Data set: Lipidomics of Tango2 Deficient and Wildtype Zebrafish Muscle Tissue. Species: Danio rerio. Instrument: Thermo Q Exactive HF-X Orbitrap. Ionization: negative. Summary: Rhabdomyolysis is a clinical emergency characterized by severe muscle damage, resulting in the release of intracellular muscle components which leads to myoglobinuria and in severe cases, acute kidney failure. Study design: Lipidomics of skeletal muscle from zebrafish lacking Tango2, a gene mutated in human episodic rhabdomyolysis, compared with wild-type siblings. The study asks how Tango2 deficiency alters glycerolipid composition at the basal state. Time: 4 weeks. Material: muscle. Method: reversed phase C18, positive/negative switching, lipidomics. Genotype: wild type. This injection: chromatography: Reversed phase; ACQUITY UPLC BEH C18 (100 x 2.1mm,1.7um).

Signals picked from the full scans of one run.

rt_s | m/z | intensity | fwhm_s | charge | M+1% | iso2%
616 | 643.5284 | 7.8e5 | 7 | - | - | -
617 | 1486.0893 | 3.3e6 | 6 | 1 | 102 | -
617 | 1460.0758 | 3.0e6 | 4 | 1 | 81 | -
617 | 266.2493 | 2.6e6 | 5 | - | - | -
617 | 592.5308 | 2.1e6 | 7 | - | - | -
617 | 1606.1229 | 1.8e6 | 17 | - | - | -
617 | 481.5130 | 1.6e6 | 6 | - | - | -
617 | 665.6106 | 1.6e6 | 13 | - | - | -
617 | 769.5042 | 1.3e6 | 12 | - | - | -
617 | 1544.0942 | 1.1e6 | 9 | - | - | -
619 | 799.5509 | 3.4e6 | 7 | - | - | -
619 | 1588.1436 | 3.2e6 | 16 | - | - | -
619 | 1550.1202 | 3.0e6 | 11 | - | - | -
619 | 647.6003 | 1.6e6 | 17 | - | - | -
619 | 1602.1634 | 1.6e6 | 7 | - | - | -
619 | 522.4904 | 1.4e6 | 15 | - | - | -
619 | 1546.1144 | 1.2e6 | 5 | - | - | -
620 | 798.5419 | 3.3e6 | 5 | - | - | -
620 | 437.4009 | 8.2e5 | 9 | - | - | -
620 | 806.5025 | 8.0e5 | 9 | - | - | -
620 | 833.5665 | 7.5e5 | 9 | - | - | -
621 | 677.4355 | 2.8e6 | 6 | 1 | 51 | -
621 | 676.5307 | 2.3e6 | 6 | 1 | 38 | -
621 | 1521.1131 | 1.7e6 | 6 | - | - | -
621 | 1481.1129 | 1.5e6 | 11 | 1 | 123 | 103
621 | 649.6155 | 1.3e6 | 15 | - | - | -
621 | 301.2173 | 1.2e6 | 6 | - | - | -
621 | 474.2862 | 1.2e6 | 6 | - | - | -
621 | 1542.0728 | 1.0e6 | 9 | - | - | -
622 | 736.5542 | 3.0e6 | 6 | - | - | -
622 | 473.2836 | 2.2e6 | 10 | - | - | -
622 | 1515.0665 | 1.7e6 | 7 | - | - | -
622 | 951.4599 | 1.7e6 | 6 | 1 | 57 | -
622 | 1604.1340 | 1.3e6 | 6 | - | - | -
622 | 710.5163 | 1.1e6 | 6 | - | - | -
622 | 764.9172 | 9.4e5 | 6 | - | - | -
622 | 231.0638 | 7.2e5 | 16 | - | - | -
624 | 824.5841 | 2.7e6 | 25 | - | - | -
624 | 822.5311 | 2.4e6 | 35 | 1 | 58 | -
624 | 1571.1304 | 2.3e6 | 5 | - | - | -
624 | 1559.1235 | 2.0e6 | 12 | - | - | -
624 | 779.5829 | 1.9e6 | 5 | - | - | -
624 | 663.6311 | 1.6e6 | 7 | - | - | -
624 | 705.6418 | 1.0e6 | 11 | - | - | -
624 | 848.5844 | 9.1e5 | 11 | - | - | -
624 | 725.6431 | 6.7e5 | 12 | - | - | -
625 | 661.6163 | 3.1e6 | 7 | 1 | 49 | -
625 | 1637.1564 | 1.6e6 | 9 | 1 | 102 | -
625 | 329.2484 | 1.4e6 | 4 | - | - | -
625 | 703.5477 | 1.2e6 | 12 | - | - | -
625 | 1585.1395 | 1.1e6 | 13 | - | - | -
625 | 745.6126 | 9.2e5 | 12 | - | - | -
626 | 868.5615 | 3.4e6 | 7 | 1 | 57 | 72
626 | 946.5806 | 2.8e6 | 6 | 1 | 53 | -
626 | 895.5846 | 2.4e6 | 9 | 1 | 65 | 30
626 | 1738.2026 | 2.1e6 | 5 | - | - | -
626 | 1740.2136 | 1.8e6 | 6 | 1 | 61 | -
626 | 1662.1738 | 1.6e6 | 7 | 1 | 140 | 65
626 | 863.6048 | 1.3e6 | 14 | - | - | -
626 | 1676.1861 | 1.2e6 | 6 | 1 | 120 | 94
626 | 1622.1761 | 7.7e5 | 11 | - | - | -
626 | 801.5529 | 7.0e5 | 10 | - | - | -
627 | 1668.1270 | 3.0e6 | 6 | 1 | 89 | 53
627 | 1700.1886 | 2.7e6 | 5 | 1 | 83 | 53
627 | 1688.1894 | 2.6e6 | 6 | 1 | 122 | -
627 | 1608.1343 | 1.6e6 | 17 | 1 | 101 | 88
627 | 930.6121 | 1.6e6 | 6 | - | - | -
627 | 679.6262 | 1.2e6 | 9 | - | - | -
627 | 746.5794 | 1.1e6 | 6 | - | - | -
627 | 719.6580 | 9.9e5 | 25 | - | - | -
628 | 1583.1278 | 3.0e6 | 10 | 1 | 71 | -
628 | 1612.1491 | 2.5e6 | 10 | 1 | 77 | -
628 | 700.5757 | 1.4e6 | 7 | - | - | -
628 | 1665.9618 | 7.1e5 | 9 | - | - | -
630 | 1556.1111 | 2.3e6 | 5 | 1 | 101 | -
630 | 1533.1076 | 1.8e6 | 6 | 1 | 82 | -
630 | 763.6020 | 1.1e6 | 7 | - | - | -
630 | 288.2929 | 9.7e5 | 5 | - | - | -
630 | 303.2332 | 9.0e5 | 6 | - | - | -
631 | 614.5384 | 1.9e6 | 6 | 1 | 43 | -
631 | 1474.0917 | 1.4e6 | 5 | 1 | 87 | -
631 | 1498.0866 | 8.4e5 | 5 | - | - | -
631 | 1568.1085 | 8.4e5 | 6 | - | - | -
631 | 1622.1546 | 8.2e5 | 9 | - | - | -
631 | 1611.1547 | 8.2e5 | 10 | - | - | -
631 | 693.6425 | 7.1e5 | 7 | - | - | -
631 | 286.9928 | 5.5e5 | 15 | - | - | -
632 | 776.5607 | 3.2e6 | 14 | - | - | -
632 | 871.5726 | 1.8e6 | 9 | - | - | -
632 | 1500.1070 | 1.5e6 | 5 | - | - | -
632 | 754.5780 | 1.3e6 | 6 | - | - | -
632 | 703.5786 | 1.2e6 | 5 | - | - | -
632 | 1486.0899 | 1.2e6 | 5 | 1 | 69 | -
632 | 1483.0987 | 1.0e6 | 9 | - | - | -
632 | 852.0995 | 8.7e5 | 22 | - | - | -
633 | 836.5855 | 2.8e6 | 7 | - | - | -
633 | 672.4996 | 1.7e6 | 6 | - | - | -
633 | 736.5310 | 1.3e6 | 5 | 1 | 46 | -
635 | 848.5473 | 2.0e6 | 36 | 1 | 77 | -
635 | 893.6143 | 1.5e6 | 10 | - | - | -
636 | 786.5311 | 3.4e6 | 56 | - | - | -
636 | 1618.1428 | 2.0e6 | 5 | - | - | -
636 | 1620.1479 | 1.4e6 | 6 | - | - | -
636 | 860.5899 | 1.3e6 | 10 | - | - | -
636 | 684.4993 | 1.2e6 | 4 | - | - | -
636 | 869.6093 | 8.8e5 | 6 | - | - | -
636 | 875.5688 | 7.3e5 | 10 | - | - | -
637 | 763.5451 | 3.1e6 | 10 | - | - | -
637 | 842.5547 | 2.6e6 | 8 | - | - | -
637 | 1659.2029 | 2.1e6 | 4 | - | - | -
637 | 977.4763 | 1.9e6 | 9 | - | - | -
637 | 1632.1797 | 1.8e6 | 5 | 1 | 104 | 68
637 | 1608.1056 | 1.8e6 | 5 | 1 | 105 | -
637 | 1501.1077 | 1.3e6 | 14 | - | - | -
637 | 935.4699 | 1.2e6 | 6 | - | - | -
637 | 739.5791 | 1.2e6 | 6 | - | - | -
637 | 799.5992 | 7.8e5 | 10 | - | - | -
638 | 787.5469 | 2.3e6 | 5 | - | - | -
638 | 790.1606 | 1.7e6 | 6 | - | - | -
638 | 886.6048 | 1.5e6 | 8 | - | - | -
640 | 790.9443 | 3.1e6 | 6 | 1 | 54 | -
640 | 1520.1047 | 2.9e6 | 9 | 1 | 143 | -
640 | 283.2642 | 2.2e6 | 21 | - | - | -
640 | 719.4882 | 1.9e6 | 10 | - | - | -
640 | 1488.1064 | 1.2e6 | 6 | - | - | -
641 | 1600.1427 | 2.9e6 | 8 | 1 | 118 | -
641 | 1589.1490 | 1.9e6 | 12 | - | - | -
641 | 462.2994 | 1.9e6 | 10 | - | - | -
641 | 1478.1195 | 1.8e6 | 8 | - | - | -
641 | 804.1849 | 1.4e6 | 8 | - | - | -
642 | 804.9907 | 3.4e6 | 8 | 1 | 45 | -
642 | 480.3103 | 3.3e6 | 9 | - | - | -
642 | 698.5142 | 2.8e6 | 9 | - | - | -
642 | 1640.1849 | 2.3e6 | 11 | 1 | 99 | -
642 | 744.9258 | 1.8e6 | 8 | - | - | -
642 | 727.5307 | 1.7e6 | 14 | - | - | -
642 | 1599.1789 | 1.6e6 | 8 | - | - | -
642 | 863.5275 | 1.3e6 | 14 | - | - | -
642 | 566.5159 | 1.3e6 | 10 | - | - | -
642 | 1484.1059 | 1.2e6 | 10 | - | - | -
644 | 702.5469 | 3.3e6 | 8 | - | - | -
644 | 673.4830 | 2.4e6 | 9 | - | - | -
644 | 1505.1384 | 2.3e6 | 8 | - | - | -
644 | 1328.0549 | 2.3e6 | 5 | - | - | -
644 | 1489.1075 | 9.8e5 | 10 | - | - | -
645 | 795.5502 | 2.1e6 | 11 | - | - | -
645 | 1581.1484 | 1.8e6 | 5 | - | - | -
645 | 753.5436 | 1.1e6 | 16 | - | - | -
646 | 1496.1067 | 1.7e6 | 13 | - | - | -
646 | 699.4977 | 1.3e6 | 14 | - | - | -
646 | 1575.1840 | 1.2e6 | 13 | - | - | -
646 | 852.5760 | 1.2e6 | 29 | - | - | -
646 | 700.5312 | 9.0e5 | 5 | - | - | -
647 | 1544.1316 | 3.0e6 | 5 | 1 | 92 | 57
647 | 635.5996 | 2.9e6 | 6 | - | - | -
647 | 1642.2024 | 2.8e6 | 9 | 1 | 98 | -
647 | 827.6326 | 2.8e6 | 5 | 1 | 55 | -
647 | 767.6103 | 2.7e6 | 5 | - | - | -
647 | 814.5992 | 2.5e6 | 6 | 1 | 57 | -
647 | 787.5369 | 2.0e6 | 31 | - | - | -
647 | 826.6004 | 1.9e6 | 6 | - | - | -
647 | 862.6037 | 1.9e6 | 16 | - | - | -
647 | 754.5786 | 1.4e6 | 5 | - | - | -
647 | 709.5549 | 9.1e5 | 20 | - | - | -
648 | 1596.1580 | 3.2e6 | 8 | 1 | 98 | 58
648 | 1560.1429 | 3.2e6 | 5 | 1 | 115 | 63
648 | 742.5822 | 1.4e6 | 5 | - | - | -
648 | 719.6576 | 1.2e6 | 6 | 1 | 65 | -
648 | 329.2487 | 1.2e6 | 10 | - | - | -
648 | 592.5767 | 1.1e6 | 13 | - | - | -
648 | 829.5816 | 1.1e6 | 13 | - | - | -
648 | 869.6123 | 7.9e5 | 7 | - | - | -
650 | 847.5840 | 2.2e6 | 7 | 1 | 51 | -
650 | 898.5799 | 1.9e6 | 5 | - | - | -
650 | 1622.1480 | 1.6e6 | 5 | 1 | 83 | 88
650 | 886.6222 | 1.4e6 | 14 | - | - | -
650 | 913.5853 | 1.4e6 | 6 | - | - | -
650 | 1017.5304 | 7.2e5 | 6 | - | - | -
652 | 691.6617 | 2.2e6 | 7 | 1 | 48 | -
652 | 1476.1055 | 2.0e6 | 10 | 1 | 93 | 60
652 | 849.5517 | 1.2e6 | 21 | - | - | -
653 | 1604.1837 | 3.0e6 | 10 | 1 | 86 | 47
653 | 836.5844 | 2.5e6 | 8 | 1 | 49 | -
653 | 953.4763 | 1.8e6 | 6 | - | - | -
653 | 889.5835 | 1.5e6 | 9 | - | - | -
653 | 1558.0940 | 1.1e6 | 5 | 1 | 140 | -
653 | 1500.1064 | 9.6e5 | 8 | 1 | 125 | -
653 | 822.5316 | 7.1e5 | 28 | - | - | -
655 | 218.8915 | 2.9e6 | 6 | - | - | -
655 | 1588.1669 | 2.4e6 | 11 | - | - | -
655 | 784.5139 | 2.4e6 | 8 | 1 | 43 | -
655 | 846.6045 | 2.3e6 | 8 | 1 | 51 | -
655 | 303.2330 | 2.3e6 | 6 | - | - | -
655 | 859.6240 | 1.8e6 | 16 | - | - | -
655 | 1613.1828 | 1.5e6 | 9 | 1 | 68 | -
655 | 1628.1768 | 1.4e6 | 5 | 1 | 77 | -
655 | 1563.1551 | 1.2e6 | 10 | - | - | -
655 | 301.6751 | 1.0e6 | 8 | - | - | -
655 | 799.6035 | 9.9e5 | 10 | - | - | -
655 | 269.2487 | 9.3e5 | 15 | - | - | -
656 | 852.6162 | 2.2e6 | 6 | - | - | -
656 | 788.5627 | 1.7e6 | 5 | - | - | -
656 | 1602.1521 | 1.7e6 | 6 | 1 | 99 | -
656 | 1639.2093 | 1.7e6 | 5 | 1 | 78 | -
656 | 1608.1223 | 1.1e6 | 15 | 1 | 55 | -
656 | 621.5849 | 7.9e5 | 14 | - | - | -
657 | 808.5648 | 2.9e6 | 5 | - | - | -
657 | 1654.2084 | 2.6e6 | 6 | 1 | 108 | -
657 | 760.5222 | 1.8e6 | 23 | - | - | -
657 | 886.5811 | 1.6e6 | 6 | - | - | -
659 | 535.5218 | 1.2e6 | 13 | - | - | -
659 | 802.6017 | 9.2e5 | 5 | - | - | -
659 | 813.5492 | 7.8e5 | 33 | - | - | -
659 | 619.6044 | 7.0e5 | 12 | - | - | -
660 | 610.4988 | 1.3e6 | 6 | - | - | -
660 | 586.4981 | 1.2e6 | 5 | - | - | -
660 | 909.6435 | 1.2e6 | 24 | - | - | -
660 | 1027.8702 | 9.9e5 | 21 | 1 | 100 | -
660 | 649.6155 | 9.7e5 | 9 | - | - | -
660 | 781.6263 | 9.6e5 | 8 | - | - | -
660 | 1565.9692 | 8.5e5 | 11 | - | - | -
660 | 473.2833 | 8.2e5 | 39 | - | - | -
660 | 719.6584 | 7.6e5 | 8 | - | - | -
660 | 1589.1686 | 7.3e5 | 11 | - | - | -
660 | 635.6005 | 4.7e5 | 18 | - | - | -
661 | 327.2337 | 3.3e6 | 6 | - | - | -
661 | 1586.1551 | 3.2e6 | 13 | 1 | 111 | -
661 | 826.5609 | 3.1e6 | 7 | 1 | 50 | -
661 | 1137.7669 | 2.5e6 | 14 | 1 | 82 | -
661 | 961.4811 | 2.3e6 | 6 | 1 | 71 | 31
661 | 1574.1657 | 2.2e6 | 6 | 1 | 62 | 58
661 | 813.6167 | 2.1e6 | 6 | - | - | -
661 | 1560.1396 | 2.1e6 | 7 | 1 | 92 | -
661 | 1115.7599 | 2.0e6 | 8 | 1 | 48 | -
661 | 730.5975 | 1.5e6 | 5 | - | - | -
661 | 1508.1097 | 1.4e6 | 10 | 1 | 81 | -
661 | 874.4730 | 1.4e6 | 6 | - | - | -
661 | 919.4770 | 1.2e6 | 5 | 1 | 71 | -
661 | 746.6140 | 8.1e5 | 20 | - | - | -
661 | 1511.1302 | 6.5e5 | 7 | - | - | -
662 | 686.5149 | 2.9e6 | 11 | 1 | 41 | -
662 | 707.6581 | 2.1e6 | 12 | 1 | 47 | -
662 | 753.5942 | 2.0e6 | 8 | - | - | -
662 | 689.6476 | 1.9e6 | 18 | 1 | 69 | -
662 | 446.3045 | 1.5e6 | 6 | - | - | -
662 | 929.4758 | 1.3e6 | 6 | - | - | -
662 | 279.2328 | 1.2e6 | 5 | - | - | -
662 | 1121.7728 | 1.0e6 | 6 | - | - | -
662 | 841.6481 | 1.0e6 | 5 | - | - | -
662 | 451.4527 | 6.5e5 | 20 | - | - | -
663 | 712.5309 | 3.0e6 | 15 | - | - | -
663 | 728.5620 | 3.0e6 | 7 | 1 | 40 | -
663 | 1281.8090 | 3.0e6 | 6 | 1 | 52 | 33
663 | 868.6093 | 2.5e6 | 6 | 1 | 41 | 44
663 | 811.5342 | 1.7e6 | 10 | - | - | -
663 | 1487.0957 | 1.5e6 | 6 | - | - | -
663 | 815.6305 | 1.1e6 | 9 | - | - | -
663 | 1584.1329 | 1.0e6 | 5 | 1 | 69 | -
663 | 789.7373 | 6.8e5 | 19 | - | - | -
663 | 733.6733 | 5.3e5 | 11 | - | - | -
665 | 1594.1906 | 2.5e6 | 11 | - | - | -
665 | 439.4165 | 2.3e6 | 7 | - | - | -
665 | 809.5656 | 2.1e6 | 6 | - | - | -
665 | 717.5932 | 1.9e6 | 5 | 1 | 42 | -
665 | 835.5838 | 1.8e6 | 7 | - | - | -
665 | 777.6129 | 1.2e6 | 10 | - | - | -
666 | 1504.1331 | 1.2e6 | 5 | - | - | -
666 | 705.5300 | 1.0e6 | 15 | - | - | -
666 | 803.5731 | 9.9e5 | 31 | - | - | -
666 | 1665.9601 | 6.2e5 | 19 | - | - | -
666 | 683.0487 | 3.9e5 | 6 | - | - | -
667 | 872.6212 | 2.1e6 | 8 | - | - | -
667 | 1537.1377 | 1.7e6 | 29 | - | - | -
667 | 873.6735 | 1.4e6 | 8 | - | - | -
667 | 1510.1177 | 1.2e6 | 20 | - | - | -
667 | 814.6498 | 6.6e5 | 8 | - | - | -
667 | 878.5007 | 5.8e5 | 25 | - | - | -
667 | 1496.1444 | 5.3e5 | 9 | - | - | -
668 | 729.5916 | 3.4e6 | 8 | - | - | -
668 | 866.6302 | 2.9e6 | 6 | 1 | 45 | -
668 | 1556.1300 | 1.4e6 | 8 | - | - | -
668 | 745.6123 | 1.2e6 | 26 | - | - | -
668 | 829.5806 | 1.1e6 | 11 | - | - | -
668 | 864.5719 | 8.1e5 | 24 | - | - | -
668 | 1680.2112 | 6.0e5 | 6 | - | - | -
668 | 850.5185 | 5.5e5 | 6 | - | - | -
670 | 844.5687 | 3.0e6 | 6 | 1 | 47 | -
670 | 1553.1373 | 2.9e6 | 10 | - | - | -
670 | 756.5954 | 2.8e6 | 15 | 1 | 68 | -
670 | 329.2494 | 2.1e6 | 8 | 1 | 22 | -
670 | 705.6788 | 1.9e6 | 7 | - | - | -
670 | 1512.1418 | 1.9e6 | 7 | 1 | 150 | 106
670 | 1609.1083 | 1.8e6 | 6 | 1 | 77 | -
670 | 780.5982 | 1.8e6 | 5 | 1 | 51 | -
670 | 605.5900 | 1.6e6 | 16 | 1 | 44 | -
670 | 1613.1435 | 1.1e6 | 4 | - | - | -
670 | 1558.1155 | 9.8e5 | 6 | - | - | -
670 | 848.6193 | 9.5e5 | 21 | - | - | -
670 | 940.4903 | 9.0e5 | 5 | - | - | -
670 | 892.4837 | 9.0e5 | 8 | 1 | 65 | -
670 | 744.5206 | 7.2e5 | 23 | 1 | 69 | -
670 | 765.5276 | 6.7e5 | 13 | - | - | -
670 | 725.6434 | 6.7e5 | 20 | - | - | -
670 | 854.6342 | 6.0e5 | 9 | - | - | -
670 | 1577.1539 | 5.6e5 | 11 | - | - | -
670 | 763.6842 | 5.3e5 | 11 | - | - | -
670 | 523.5111 | 5.2e5 | 12 | - | - | -
671 | 703.6627 | 3.5e6 | 10 | 1 | 41 | -
671 | 979.4931 | 2.9e6 | 8 | 1 | 65 | -
671 | 1584.1090 | 1.2e6 | 6 | 1 | 87 | -
671 | 937.4825 | 1.2e6 | 10 | 1 | 84 | -
671 | 863.5223 | 1.2e6 | 20 | - | - | -
671 | 747.6898 | 1.2e6 | 11 | 1 | 62 | -
671 | 349.2749 | 1.2e6 | 8 | - | - | -
671 | 735.5851 | 6.9e5 | 15 | - | - | -
671 | 1560.1087 | 6.5e5 | 8 | 1 | 99 | -
671 | 824.5457 | 5.5e5 | 14 | - | - | -
671 | 1500.1048 | 5.4e5 | 9 | - | - | -
671 | 814.5993 | 5.1e5 | 10 | - | - | -
671 | 231.0640 | 4.5e5 | 58 | - | - | -
672 | 681.0461 | 5.2e5 | 11 | - | - | -
672 | 1497.1495 | 4.4e5 | 8 | - | - | -
674 | 840.6622 | 2.4e6 | 5 | 1 | 57 | -
674 | 812.5462 | 1.6e6 | 30 | - | - | -
674 | 721.6729 | 1.2e6 | 13 | 1 | 45 | -
674 | 735.6909 | 1.2e6 | 6 | - | - | -
674 | 1464.9029 | 7.5e5 | 5 | - | - | -
674 | 787.7207 | 6.4e5 | 14 | - | - | -
674 | 648.0480 | 6.3e5 | 30 | - | - | -
674 | 431.0134 | 3.0e5 | 10 | - | - | -
675 | 704.5265 | 2.4e6 | 6 | - | - | -
675 | 749.5123 | 2.1e6 | 29 | - | - | -
675 | 1544.1066 | 1.2e6 | 5 | 1 | 98 | -
675 | 1502.1117 | 8.5e5 | 5 | - | - | -
675 | 1129.7784 | 8.4e5 | 9 | - | - | -
675 | 777.6997 | 8.2e5 | 11 | - | - | -
675 | 849.5533 | 8.1e5 | 5 | - | - | -
675 | 1551.1415 | 8.0e5 | 8 | - | - | -
675 | 1509.1180 | 7.5e5 | 6 | - | - | -
675 | 1511.1332 | 7.5e5 | 5 | - | - | -
675 | 464.3154 | 7.4e5 | 5 | - | - | -
675 | 1531.1516 | 6.4e5 | 15 | - | - | -
675 | 739.5499 | 6.3e5 | 14 | - | - | -
675 | 552.5379 | 6.3e5 | 5 | - | - | -
675 | 805.7312 | 5.9e5 | 16 | - | - | -
675 | 598.5442 | 5.5e5 | 5 | - | - | -
675 | 1267.8299 | 5.5e5 | 6 | - | - | -
675 | 451.0184 | 3.0e5 | 7 | - | - | -
676 | 798.5287 | 8.7e5 | 14 | 1 | 52 | -
676 | 1438.8846 | 8.5e5 | 5 | - | - | -
676 | 808.5172 | 8.2e5 | 29 | - | - | -
676 | 465.4689 | 5.9e5 | 7 | - | - | -
676 | 864.5241 | 5.1e5 | 6 | - | - | -
676 | 1484.1093 | 4.8e5 | 5 | - | - | -
676 | 367.0185 | 4.8e5 | 7 | - | - | -
676 | 303.2336 | 4.4e5 | 6 | - | - | -
676 | 391.0004 | 3.9e5 | 15 | - | - | -
677 | 674.5156 | 2.9e6 | 6 | 1 | 39 | -
677 | 1295.8252 | 2.8e6 | 7 | 1 | 68 | 44
677 | 960.6759 | 1.0e6 | 7 | 1 | 66 | -
677 | 926.6557 | 9.3e5 | 6 | - | - | -
677 | 1105.7693 | 8.0e5 | 13 | - | - | -
677 | 619.6057 | 6.3e5 | 10 | - | - | -
677 | 733.7094 | 6.1e5 | 6 | - | - | -
677 | 762.7097 | 5.3e5 | 8 | - | - | -
677 | 535.7945 | 4.7e5 | 7 | - | - | -
679 | 672.5630 | 2.9e6 | 6 | 1 | 41 | -
679 | 894.6248 | 2.6e6 | 8 | 1 | 54 | 28
679 | 596.5641 | 1.1e6 | 5 | 1 | 42 | -
680 | 914.6414 | 2.3e6 | 6 | 1 | 66 | -
680 | 729.6210 | 5.0e5 | 9 | - | - | -
681 | 712.5313 | 2.9e6 | 8 | - | - | -
681 | 1151.7828 | 2.1e6 | 8 | 1 | 66 | -
681 | 729.5516 | 8.9e5 | 9 | - | - | -
682 | 1582.1830 | 3.1e6 | 8 | 1 | 77 | 60
682 | 1606.1846 | 2.9e6 | 5 | 1 | 102 | 57
682 | 827.6306 | 1.9e6 | 8 | - | - | -
682 | 1580.1716 | 1.8e6 | 9 | 1 | 102 | -
682 | 1576.1700 | 1.7e6 | 6 | 1 | 77 | -
682 | 767.6119 | 1.5e6 | 6 | - | - | -
682 | 870.6283 | 1.4e6 | 19 | 1 | 75 | -
682 | 1518.1571 | 9.5e5 | 9 | 1 | 78 | -
682 | 766.5753 | 9.3e5 | 6 | - | - | -
682 | 717.6796 | 9.1e5 | 11 | - | - | -
682 | 1541.1721 | 7.1e5 | 9 | - | - | -
682 | 203.0325 | 4.8e5 | 24 | - | - | -
684 | 1568.1902 | 3.0e6 | 5 | 1 | 80 | 79
684 | 744.5946 | 2.5e6 | 5 | - | - | -
684 | 1104.7639 | 2.5e6 | 13 | - | - | -
684 | 1544.1696 | 1.5e6 | 6 | 1 | 85 | -
684 | 1488.1435 | 1.5e6 | 9 | 1 | 104 | 75
684 | 1556.1664 | 1.5e6 | 8 | 1 | 76 | 61
684 | 1554.1553 | 1.3e6 | 8 | - | - | -
684 | 883.6284 | 1.1e6 | 8 | - | - | -
684 | 1638.2099 | 9.8e5 | 8 | - | - | -
684 | 874.5823 | 8.8e5 | 5 | - | - | -
684 | 579.0538 | 8.2e5 | 10 | - | - | -
684 | 1552.1703 | 6.0e5 | 6 | 1 | 97 | -
684 | 223.0284 | 5.1e5 | 42 | - | - | -
684 | 461.0033 | 3.2e5 | 11 | - | - | -
